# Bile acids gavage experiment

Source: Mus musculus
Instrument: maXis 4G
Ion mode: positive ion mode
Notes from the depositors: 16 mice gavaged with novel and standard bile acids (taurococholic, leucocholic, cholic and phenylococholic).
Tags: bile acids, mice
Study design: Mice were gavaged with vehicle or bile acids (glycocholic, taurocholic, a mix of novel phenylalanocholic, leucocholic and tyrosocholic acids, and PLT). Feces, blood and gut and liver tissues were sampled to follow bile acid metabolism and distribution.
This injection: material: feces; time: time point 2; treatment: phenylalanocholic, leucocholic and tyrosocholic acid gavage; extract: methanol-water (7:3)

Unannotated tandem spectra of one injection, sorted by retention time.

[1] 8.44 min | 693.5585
{"mz_values": [337.2700, 379.2778, 338.2749, 380.2867, 377.2660, 337.2009, 325.2120, 378.2718, 338.2055, 303.2234, 191.1249, 377.2030, 381.1938, 89.0658, 691.4698], "intensity_values": [1000, 455, 160, 139, 125, 108, 87, 82, 68, 64, 52, 52, 48, 42, 41]}

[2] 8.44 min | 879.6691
{"mz_values": [337.2019, 338.2036, 355.2161, 319.1904, 133.0899, 147.1059, 356.2176, 320.1959, 465.2775, 103.0866, 194.1219, 341.1923, 101.0645, 191.1254, 250.1743, 205.1387, 455.3538, 425.2595, 633.5167, 337.1639, 653.3981, 240.9268, 247.1994, 603.3690, 235.1518, 565.3616, 62.9188, 159.1418], "intensity_values": [1000, 197, 161, 150, 142, 112, 91, 89, 89, 69, 69, 69, 68, 68, 63, 61, 57, 54, 54, 52, 52, 51, 51, 51, 51, 50, 49, 49]}

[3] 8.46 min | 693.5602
{"mz_values": [337.2688, 379.2785, 338.2737, 377.2644, 378.2638, 337.2009, 325.2123, 380.2790, 147.1046, 337.1613, 377.1667, 691.4609, 380.3150, 303.2242, 267.1216, 89.0639], "intensity_values": [1000, 449, 250, 119, 116, 99, 94, 81, 77, 75, 65, 64, 60, 58, 55, 46]}

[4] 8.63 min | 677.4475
{"mz_values": [335.2536, 363.2590, 336.2581, 364.2518, 133.0889, 337.2649, 135.0062, 101.0628, 164.9180, 238.1208, 365.2605, 517.3421, 127.0829, 205.1442, 227.1218, 200.0970, 337.1702, 160.1415, 364.2967, 217.1097, 223.1003, 359.1942, 183.1787, 158.0940, 213.1017, 353.8741, 103.0808, 193.0921], "intensity_values": [1000, 264, 236, 158, 89, 81, 74, 64, 63, 61, 57, 55, 53, 50, 50, 48, 48, 47, 47, 46, 46, 46, 43, 43, 43, 43, 42, 42]}

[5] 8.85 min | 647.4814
{"mz_values": [337.2337, 647.4814, 338.2346, 645.4644, 333.2391, 339.2229, 334.2398, 353.2265, 367.2463, 340.2238, 103.0787, 363.1937], "intensity_values": [1000, 211, 183, 167, 111, 76, 66, 55, 46, 45, 44, 42]}

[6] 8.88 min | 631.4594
{"mz_values": [327.2251, 328.2321, 325.2134, 335.1741, 133.0900, 173.1338, 191.0667, 275.1895, 319.2125, 629.3427, 171.1018, 109.0705, 251.1237, 363.1956, 199.1026, 295.1696, 323.1758, 529.3657, 179.1463, 235.1184, 341.1754, 343.1307, 351.2140, 443.3029], "intensity_values": [1000, 184, 101, 86, 82, 62, 56, 53, 53, 51, 49, 49, 49, 47, 46, 46, 46, 46, 43, 43, 43, 43, 43, 43]}

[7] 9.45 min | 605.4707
{"mz_values": [605.4697, 307.2232, 321.2359, 308.2278, 322.2417, 135.0092, 313.1678, 559.3368, 603.3945, 135.1184, 267.2410, 309.1148, 191.1436, 343.2847, 321.1665], "intensity_values": [1000, 497, 328, 118, 67, 45, 34, 31, 30, 29, 28, 28, 28, 27, 26]}

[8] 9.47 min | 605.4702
{"mz_values": [605.4716, 321.2345, 307.2217, 308.2322, 322.2436, 126.0308, 303.2563, 352.8305, 301.1984, 134.9875, 309.1208, 361.8484, 590.4872, 245.1269, 493.2805, 537.3800, 603.4577, 547.3304, 191.0673, 285.1668, 227.1239, 444.3108, 120.0934, 215.0520, 333.0191, 421.2076, 302.8583, 137.0094], "intensity_values": [1000, 547, 512, 109, 108, 60, 56, 52, 50, 49, 49, 48, 47, 46, 45, 45, 44, 44, 43, 43, 42, 42, 42, 42, 42, 42, 41, 40]}

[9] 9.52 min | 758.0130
{"mz_values": [758.0187, 177.1134, 191.1274, 147.1039, 186.1254, 133.0870, 169.0843, 205.1480, 215.1457, 158.0951, 89.0640, 249.1692, 165.1021, 101.0645, 231.1359, 257.1357, 151.0910, 208.1385, 297.1885, 157.1062, 199.0943, 201.1405, 271.1489, 193.1340, 213.1109, 224.1351, 145.1231, 395.2460], "intensity_values": [1000, 398, 350, 251, 226, 215, 175, 170, 169, 162, 161, 157, 156, 151, 150, 150, 143, 140, 137, 136, 134, 133, 127, 125, 123, 123, 122, 116]}

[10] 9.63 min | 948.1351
{"mz_values": [948.1439, 945.6544, 191.1305, 177.1147, 945.1592, 946.1635, 133.0870, 587.5447, 223.1398, 147.1024, 551.3459, 943.9878, 159.1389, 186.1255, 101.0610, 205.1426, 203.1659, 944.6832, 226.9536, 457.4507, 259.1696, 266.1658, 129.0944, 87.0488, 945.5154, 175.1320, 403.7572, 165.1039], "intensity_values": [1000, 197, 151, 130, 126, 120, 117, 116, 112, 111, 107, 99, 96, 91, 90, 89, 84, 83, 83, 83, 82, 80, 76, 74, 73, 73, 72, 71]}

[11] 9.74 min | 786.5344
{"mz_values": [786.5415, 191.1285, 133.0891, 177.1160, 202.1203, 205.1411, 783.5648, 159.1395, 237.1627, 186.1220, 244.1656, 489.3018, 206.1405, 193.1395, 216.1366, 504.8315, 268.1743, 226.9510, 342.1997, 524.8467, 723.4540, 271.1587, 374.7297, 259.1689, 577.3594, 446.2603, 642.4203, 341.2157], "intensity_values": [1000, 350, 345, 250, 232, 220, 200, 169, 168, 156, 145, 144, 143, 139, 135, 129, 128, 126, 124, 124, 123, 122, 122, 120, 119, 115, 115, 112]}

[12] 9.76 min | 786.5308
{"mz_values": [191.1317, 133.0865, 147.1054, 89.0626, 187.1161, 177.1125, 244.1736, 159.1418, 215.1539, 784.5316, 209.1276, 117.0966, 186.1269, 205.1416, 252.1626, 199.0979, 679.4458, 411.2448, 711.4207, 213.1116, 656.6600, 253.1570, 281.1950, 331.7299, 783.8852, 268.9095, 222.1531, 327.1386], "intensity_values": [1000, 586, 468, 430, 422, 405, 356, 312, 302, 299, 293, 290, 290, 276, 271, 257, 243, 239, 217, 202, 200, 198, 198, 195, 192, 191, 184, 184]}

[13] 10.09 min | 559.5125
{"mz_values": [559.5140, 240.9212, 226.9495, 557.4407, 216.9265, 253.1406, 312.8689, 135.0091, 242.9099, 132.9899, 473.3911, 385.2045, 348.8975, 200.9162, 291.1212, 222.8996, 219.1008, 90.9831, 189.0749, 158.9670, 308.9092, 330.8890, 262.9088, 332.8790, 352.8592], "intensity_values": [1000, 123, 56, 56, 50, 43, 39, 39, 38, 36, 36, 35, 32, 29, 29, 28, 27, 26, 26, 25, 25, 25, 24, 24, 24]}

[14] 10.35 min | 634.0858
{"mz_values": [226.9525, 362.9265, 430.9100, 158.9680, 458.8376, 117.0888, 237.1043, 293.1309, 631.4553, 217.1839, 505.3128, 503.3278, 569.2403, 258.0053, 154.9789, 245.0438, 294.9361, 228.9521, 244.1831, 295.1576], "intensity_values": [1000, 291, 206, 123, 112, 79, 60, 60, 58, 57, 57, 56, 56, 55, 54, 54, 54, 53, 51, 50]}

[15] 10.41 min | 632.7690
{"mz_values": [226.9507, 362.9187, 158.9695, 240.0923, 285.0056, 226.9134, 498.9027, 429.1519, 117.0941, 505.3271, 295.1611, 630.4904, 294.9453, 313.1986, 398.8450], "intensity_values": [1000, 166, 126, 62, 58, 55, 48, 48, 46, 46, 44, 43, 42, 42, 40]}

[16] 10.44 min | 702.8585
{"mz_values": [226.9507, 362.9213, 294.9343, 158.9706, 227.9580, 505.3116, 135.0038, 505.3438, 409.2637, 213.1097, 438.7891, 176.0676, 270.9799, 456.3036, 447.2857, 295.1588, 154.9754, 390.2943, 700.0921, 173.1567, 389.2386, 362.9738, 177.1202, 179.1144, 291.2256, 393.2351, 432.9672, 363.9245], "intensity_values": [1000, 261, 203, 155, 132, 94, 84, 82, 80, 76, 74, 71, 70, 68, 66, 63, 62, 61, 61, 60, 60, 59, 59, 59, 59, 58, 58, 57]}

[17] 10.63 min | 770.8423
{"mz_values": [226.9525, 362.9247, 430.9195, 294.9435, 311.1311, 767.4914, 158.9643, 271.1458, 270.9782, 259.1521, 380.9582, 257.0433, 426.2565, 237.1060, 133.0917, 417.2468, 162.0554, 576.8106, 132.1050, 100.0893, 271.9622, 382.7234, 166.0958, 284.1890, 445.2808, 175.0332, 244.1651, 327.9995], "intensity_values": [1000, 461, 192, 180, 115, 109, 108, 101, 88, 83, 83, 81, 80, 77, 70, 70, 69, 69, 68, 67, 66, 65, 64, 64, 64, 63, 63, 63]}

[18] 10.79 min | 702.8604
{"mz_values": [226.9499, 362.9215, 430.9097, 294.9391, 498.8960, 447.2861, 306.1983, 409.2974, 497.1215, 431.9128, 181.0844, 87.0464, 432.9772, 296.9470, 360.1442, 200.9511, 233.1700, 273.6959, 139.0761, 266.1848, 383.1021, 589.2982, 176.0730, 357.2310, 367.1766, 179.1038, 426.1530, 337.1222], "intensity_values": [1000, 883, 755, 286, 122, 102, 100, 89, 89, 85, 79, 77, 77, 76, 75, 73, 73, 73, 72, 72, 71, 70, 66, 66, 66, 64, 63, 57]}

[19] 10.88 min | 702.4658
{"mz_values": [362.9248, 226.9515, 430.9041, 294.9359, 206.1440, 158.9646, 498.9146, 431.9235, 363.9351, 409.2263, 621.4235, 175.1329, 157.1002, 429.2764, 88.0504, 321.1877, 419.1629, 497.3590, 408.2503, 390.2502, 172.1072, 362.8681, 471.3385, 566.8799, 699.6207, 297.0945, 447.2985, 197.1077], "intensity_values": [1000, 981, 581, 161, 142, 130, 130, 113, 90, 90, 86, 85, 84, 78, 76, 76, 72, 71, 70, 67, 66, 65, 65, 65, 64, 63, 63, 62]}

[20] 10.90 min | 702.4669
{"mz_values": [226.9516, 362.9255, 430.9106, 294.9413, 497.3503, 186.1223, 431.9177, 447.2878, 197.1156, 700.5744, 505.3260, 679.4571, 498.9042, 363.9345, 621.4041, 389.2664, 253.1056, 157.1021, 323.1532, 434.9262, 702.4763, 499.2022, 551.3477, 431.2995, 273.1839, 699.5250, 700.0251, 393.1955], "intensity_values": [1000, 830, 519, 119, 90, 88, 87, 85, 74, 73, 70, 69, 67, 64, 63, 62, 55, 55, 55, 55, 55, 51, 51, 50, 50, 49, 49, 48]}

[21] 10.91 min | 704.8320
{"mz_values": [226.9512, 430.9108, 362.9247, 298.9679, 293.1286, 498.9006, 431.9166, 702.4686, 679.4599, 701.5611, 253.1388, 294.9340, 430.8604, 557.4307, 200.9510, 437.2917, 471.3406, 158.9654, 291.2274, 566.9007, 247.8272, 671.3806, 270.9676, 323.1443, 419.1807, 490.8015, 197.0905, 380.7409], "intensity_values": [1000, 832, 745, 128, 126, 122, 91, 87, 78, 76, 74, 73, 69, 69, 68, 63, 63, 59, 58, 58, 56, 54, 52, 52, 52, 52, 52, 52]}

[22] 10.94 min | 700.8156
{"mz_values": [226.9516, 362.9250, 430.9086, 294.9334, 158.9621, 237.1713, 101.0634, 227.1266, 697.4601, 389.2489, 175.1388, 261.1687, 279.1567, 667.4100, 503.3183, 206.1376, 315.1856, 191.1305, 125.0545, 157.1232, 461.7874, 99.0830, 176.0287, 369.1219, 235.0932, 244.1707, 246.1057, 372.2256], "intensity_values": [1000, 880, 820, 243, 108, 90, 87, 86, 81, 80, 79, 79, 75, 74, 73, 70, 70, 68, 67, 67, 66, 65, 65, 65, 65, 65, 65, 64]}

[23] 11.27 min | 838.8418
{"mz_values": [226.9519, 430.9141, 362.9272, 158.9656, 294.9379, 498.8937, 566.8932, 135.0079, 333.0846, 460.3250, 124.0443, 216.0332, 353.1889, 599.5087, 144.0806, 363.9317, 414.2523, 408.2133, 431.9128, 239.1311, 336.9234, 475.3153, 233.1739, 295.1154, 151.1510, 588.7859, 215.1592, 229.0959], "intensity_values": [1000, 531, 379, 142, 113, 107, 91, 81, 78, 66, 64, 60, 58, 58, 58, 58, 58, 56, 56, 55, 55, 54, 53, 53, 52, 52, 51, 50]}

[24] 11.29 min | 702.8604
{"mz_values": [226.9531, 158.9685, 637.4770, 362.9229, 227.9562], "intensity_values": [1000, 134, 101, 84, 61]}

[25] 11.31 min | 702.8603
{"mz_values": [226.9516, 158.9671, 362.9299, 646.3639, 430.9127, 645.3643, 135.0039, 227.9473, 433.2699, 637.4746, 213.1114, 312.1309, 193.0862, 294.9386, 369.2011, 179.1098, 216.9221, 307.1132], "intensity_values": [1000, 256, 181, 108, 82, 79, 66, 66, 63, 58, 52, 50, 49, 43, 42, 42, 41, 40]}

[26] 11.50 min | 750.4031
{"mz_values": [709.3751, 711.3768, 710.3777, 712.3915, 226.9481, 270.9816, 205.0422], "intensity_values": [1000, 491, 383, 175, 91, 55, 49]}

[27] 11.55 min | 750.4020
{"mz_values": [709.3770, 711.3718, 710.3843, 226.9498, 270.9744, 712.3871, 203.0237, 393.1783, 273.1824, 750.3941, 221.1160, 277.1434, 331.3017, 115.0764, 298.9754, 359.1874, 294.9253, 362.9167, 204.0040, 411.0297, 172.0354, 245.0782, 235.1296, 508.3416, 559.4443, 163.0776, 357.1943, 413.1169], "intensity_values": [1000, 488, 343, 283, 188, 162, 63, 61, 61, 59, 55, 52, 52, 52, 52, 52, 51, 51, 50, 49, 48, 47, 47, 47, 47, 46, 42, 40]}

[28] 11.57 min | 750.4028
{"mz_values": [709.3720, 710.3811, 711.3738, 226.9497, 270.9749, 712.3646, 191.1231, 621.3992, 411.2047, 709.3069, 216.9195, 133.0933, 365.0514, 341.0215, 325.1539, 479.0819, 326.0605, 409.0499, 175.1560, 135.0056, 287.1412, 266.9762, 533.3298, 409.0148, 445.2835, 501.0331, 548.3957, 612.5228], "intensity_values": [1000, 614, 582, 357, 200, 146, 118, 104, 101, 91, 87, 86, 80, 70, 69, 67, 66, 66, 63, 62, 62, 61, 60, 58, 58, 58, 58, 58]}

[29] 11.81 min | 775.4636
{"mz_values": [639.4885, 641.4965, 640.4903, 298.9671, 226.9541, 362.9179, 295.1135, 286.0714, 386.2395, 439.2201, 423.1901, 303.9917, 158.9686, 245.1507, 221.0299, 352.8898, 374.9716, 408.1772, 89.0658, 133.0954, 301.1589, 465.3321, 314.9633, 727.7021, 773.5197, 203.1016, 181.0820, 251.0970], "intensity_values": [1000, 274, 259, 193, 150, 140, 92, 82, 80, 78, 76, 74, 73, 73, 67, 67, 66, 64, 63, 62, 61, 61, 57, 57, 57, 56, 54, 54]}

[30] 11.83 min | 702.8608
{"mz_values": [226.9514, 158.9627, 639.4952, 362.9236, 125.0236, 99.0838, 159.9686, 294.9558, 184.9817, 197.1272, 294.9314, 331.0987, 177.1255, 137.0596, 387.0316, 271.1165, 283.1105, 308.0521, 179.0569, 201.9524, 285.1367, 327.1263, 434.2520, 679.7704], "intensity_values": [1000, 188, 172, 146, 78, 75, 68, 64, 63, 63, 61, 61, 59, 57, 57, 55, 54, 54, 53, 53, 53, 53, 47, 47]}

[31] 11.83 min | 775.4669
{"mz_values": [639.4893, 640.4909, 641.5012, 226.9508, 147.1052, 158.9731, 316.8544], "intensity_values": [1000, 514, 150, 98, 62, 51, 48]}

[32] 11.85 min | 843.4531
{"mz_values": [226.9496, 158.9657, 90.9809, 161.0227, 124.0531, 162.0529, 132.9875, 227.9468, 235.1400], "intensity_values": [1000, 527, 157, 55, 55, 54, 50, 45, 42]}

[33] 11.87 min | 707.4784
{"mz_values": [639.4875, 640.4936, 641.4914, 607.3811, 298.9626, 337.2693, 551.3236, 270.9759, 226.9462, 158.9657, 293.1288, 642.4897, 351.1827], "intensity_values": [1000, 312, 219, 78, 76, 71, 70, 53, 49, 48, 48, 46, 41]}

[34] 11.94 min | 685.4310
{"mz_values": [685.4269, 226.9542, 123.0409, 177.0864, 325.1608, 221.1444, 172.9840, 343.2198, 165.0503, 158.9683, 296.1141, 281.1567, 255.1385, 243.1312, 346.0586, 132.9939, 217.0005, 323.1478, 411.2048, 325.2097, 164.0751, 305.1564, 343.0085, 135.0059, 162.0467, 205.1410, 323.0876], "intensity_values": [1000, 27, 21, 17, 15, 14, 14, 14, 13, 13, 13, 12, 12, 12, 12, 11, 11, 11, 11, 11, 10, 10, 10, 10, 10, 10, 10]}

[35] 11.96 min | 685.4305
{"mz_values": [685.4282, 137.0610, 226.9509, 619.4592, 158.9680, 349.1595, 90.9818, 269.1095, 122.0788, 339.0988, 231.0605, 236.0989, 389.3412, 553.3366, 237.1124, 551.4761, 437.1993, 627.5906, 608.3806, 216.9399, 164.0907, 211.0862, 273.0563, 267.1157, 243.0102, 311.1618, 176.0644, 340.1968], "intensity_values": [1000, 11, 10, 10, 10, 8, 7, 7, 7, 7, 7, 6, 6, 6, 6, 6, 6, 6, 6, 6, 6, 6, 6, 6, 5, 5, 5, 5]}

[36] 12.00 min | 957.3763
{"mz_values": [226.9491, 295.1469, 293.1326, 158.9614, 294.9387, 685.4333, 296.1484, 686.4327, 295.1046, 297.1640, 362.9190, 292.1901, 237.0966, 256.0806, 297.1253, 254.9867, 314.9980, 291.1927, 465.2643, 367.1585, 195.0977, 546.9720], "intensity_values": [1000, 919, 318, 206, 206, 168, 120, 89, 88, 83, 79, 67, 65, 62, 62, 61, 59, 56, 54, 50, 49, 49]}

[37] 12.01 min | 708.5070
{"mz_values": [551.3227, 607.3876, 495.2599, 663.4426, 664.4495, 608.3860, 552.3210, 496.2720, 609.3806, 439.1948, 665.4698, 226.9501, 663.3383, 497.2693, 237.1116, 135.0069, 639.5009, 495.1874, 123.0444, 187.0373, 162.0512, 273.1530, 204.0805, 229.0081, 551.2183, 213.1097, 273.0926, 421.2048], "intensity_values": [1000, 955, 896, 773, 476, 470, 425, 208, 153, 122, 114, 111, 77, 75, 71, 66, 63, 61, 58, 50, 49, 48, 47, 44, 44, 43, 43, 43]}

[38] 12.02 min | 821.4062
{"mz_values": [685.4285, 686.4329, 158.9657, 226.9448, 268.9537, 703.4429, 687.4271, 217.0780, 195.1036, 161.0168, 447.1830, 185.0542, 341.0163], "intensity_values": [1000, 347, 114, 73, 52, 50, 48, 46, 44, 44, 42, 40, 40]}

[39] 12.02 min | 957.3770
{"mz_values": [226.9500, 295.1494, 294.9333, 293.1341, 158.9629, 293.1703, 685.4291, 294.1333, 295.1076, 296.1549, 237.1120, 297.1271], "intensity_values": [1000, 667, 142, 118, 114, 84, 80, 62, 62, 60, 52, 46]}

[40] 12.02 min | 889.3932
{"mz_values": [226.9493, 158.9652, 685.4142, 270.9789, 227.9538, 615.3195, 238.9876, 212.1062, 413.3500, 478.9998, 133.0832, 686.4108, 230.2491, 200.9811, 558.5354, 709.4357, 219.1495, 229.1174, 209.0764, 159.9700, 135.0062, 149.1189, 209.0181], "intensity_values": [1000, 516, 135, 118, 79, 70, 63, 61, 61, 61, 60, 60, 58, 57, 57, 56, 55, 53, 52, 51, 50, 50, 50]}

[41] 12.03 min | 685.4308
{"mz_values": [685.4296], "intensity_values": [1000]}

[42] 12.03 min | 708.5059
{"mz_values": [551.3226, 607.3862, 663.4482, 495.2629, 608.3934, 552.3214, 664.4546, 496.2651, 609.3950, 298.9696, 553.3165, 665.4526, 375.1291, 439.1980, 151.0863, 664.3849, 497.2592, 161.0123, 226.9477, 203.1652, 137.0585, 257.0414, 323.1490, 495.2141, 237.1102, 259.1266, 177.1133, 353.1432], "intensity_values": [1000, 911, 608, 567, 330, 310, 243, 144, 143, 111, 107, 98, 94, 74, 71, 68, 64, 62, 60, 56, 53, 52, 52, 52, 51, 51, 50, 48]}

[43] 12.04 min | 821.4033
{"mz_values": [685.4308, 686.4350, 226.9460, 687.4546, 158.9629, 342.9939, 186.1255, 270.9594, 688.4501, 216.9174, 270.9829, 357.1754, 409.2470, 135.0054, 339.1526, 311.0047, 193.1444, 205.1477, 244.0688, 418.9542, 359.2411, 402.1479], "intensity_values": [1000, 361, 152, 116, 97, 93, 61, 60, 58, 56, 51, 51, 51, 48, 48, 45, 45, 44, 44, 43, 40, 40]}

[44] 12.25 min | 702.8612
{"mz_values": [226.9492, 362.9201, 158.9676, 430.8975, 159.1395, 269.1287, 427.1992, 90.9818, 181.0608, 470.9546, 330.1750, 228.9557, 498.3681, 556.2450, 137.0579, 429.0673, 135.0021, 298.9669, 161.0161, 273.0432, 295.1485, 241.0050], "intensity_values": [1000, 413, 134, 98, 70, 70, 70, 65, 64, 64, 63, 62, 60, 59, 58, 58, 56, 54, 53, 52, 52, 51]}

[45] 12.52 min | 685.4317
{"mz_values": [685.4297, 226.9466, 323.1411, 158.9650, 383.1936, 135.0019, 251.1202, 124.0587, 325.0227, 196.0670, 331.0776, 327.1890, 683.5764, 141.0518, 175.1424, 487.1702, 683.3610, 181.0853, 290.1474, 312.0356, 583.4313, 192.0682, 262.0686, 291.1504, 615.4883, 384.2638, 162.0513, 366.1641], "intensity_values": [1000, 134, 77, 64, 51, 49, 48, 47, 42, 39, 39, 38, 38, 38, 38, 38, 37, 36, 36, 36, 36, 35, 35, 35, 35, 34, 33, 33]}

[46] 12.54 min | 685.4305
{"mz_values": [685.4283, 135.0021, 270.9744, 226.9452, 293.1154, 275.0284, 140.9777, 425.1979, 209.0677, 367.1205, 342.9954, 158.9731, 175.0697, 179.1006, 265.0954, 343.0596, 255.1165, 205.0451, 320.9812, 309.1601, 395.2088, 441.2859, 105.0741, 256.1761, 615.4755, 254.9794, 397.2540, 203.9977], "intensity_values": [1000, 96, 58, 55, 50, 49, 45, 45, 43, 42, 41, 41, 41, 40, 40, 40, 39, 39, 38, 37, 36, 36, 36, 36, 35, 34, 34, 33]}

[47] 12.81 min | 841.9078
{"mz_values": [226.9524, 430.9070, 362.9225, 430.8508, 566.8835, 498.8924, 298.9702, 337.1738, 434.9386, 323.1290, 839.7800, 228.0640, 434.9983, 566.7972, 434.0209, 201.1283, 247.1290, 191.1276, 294.9431, 477.0494, 484.0201, 499.8927, 775.5867, 158.9639, 181.0418, 353.1940, 181.0798, 499.2416], "intensity_values": [1000, 236, 171, 107, 101, 95, 80, 80, 70, 67, 67, 66, 65, 65, 64, 63, 62, 60, 60, 60, 60, 60, 59, 57, 57, 57, 56, 55]}

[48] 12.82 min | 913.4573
{"mz_values": [226.9509, 158.9625, 294.9364, 251.1215, 295.1424, 270.9703, 134.0224, 78.9230, 135.0050, 223.0904, 213.1040, 268.1110, 321.1371, 230.9854, 231.1582, 237.1594, 407.2070, 553.3661, 711.0616, 644.4327], "intensity_values": [1000, 300, 200, 110, 80, 72, 64, 62, 56, 56, 51, 51, 51, 49, 48, 47, 47, 47, 46, 44]}

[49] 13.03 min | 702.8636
{"mz_values": [226.9507, 158.9636, 362.9207, 97.0696, 173.0185, 274.1101, 451.0724, 443.1728, 351.1722, 486.2536, 227.9545, 176.0730, 430.9113, 123.0449, 517.2772, 135.0033, 267.1592, 249.1143, 365.0027, 280.1528, 435.2468, 191.1213, 231.0551, 268.9508, 382.0238, 192.0685, 617.2935, 193.0821], "intensity_values": [1000, 259, 191, 91, 79, 72, 72, 70, 69, 69, 67, 63, 62, 62, 61, 59, 59, 56, 56, 55, 55, 55, 55, 55, 55, 54, 52, 50]}

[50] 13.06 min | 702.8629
{"mz_values": [226.9513, 362.9277, 158.9688, 430.9076, 123.0466, 298.9653, 294.9292, 90.9836, 139.0830, 191.0197, 221.1162, 374.0898, 659.2175, 210.1184, 345.0992], "intensity_values": [1000, 155, 108, 88, 50, 49, 47, 46, 46, 43, 43, 43, 43, 42, 42]}

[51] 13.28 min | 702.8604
{"mz_values": [226.9507, 158.9636, 362.9250, 430.9156, 294.9374, 90.9817], "intensity_values": [1000, 151, 109, 86, 61, 49]}

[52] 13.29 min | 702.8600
{"mz_values": [226.9520, 158.9651, 362.9268, 430.9131], "intensity_values": [1000, 136, 113, 61]}
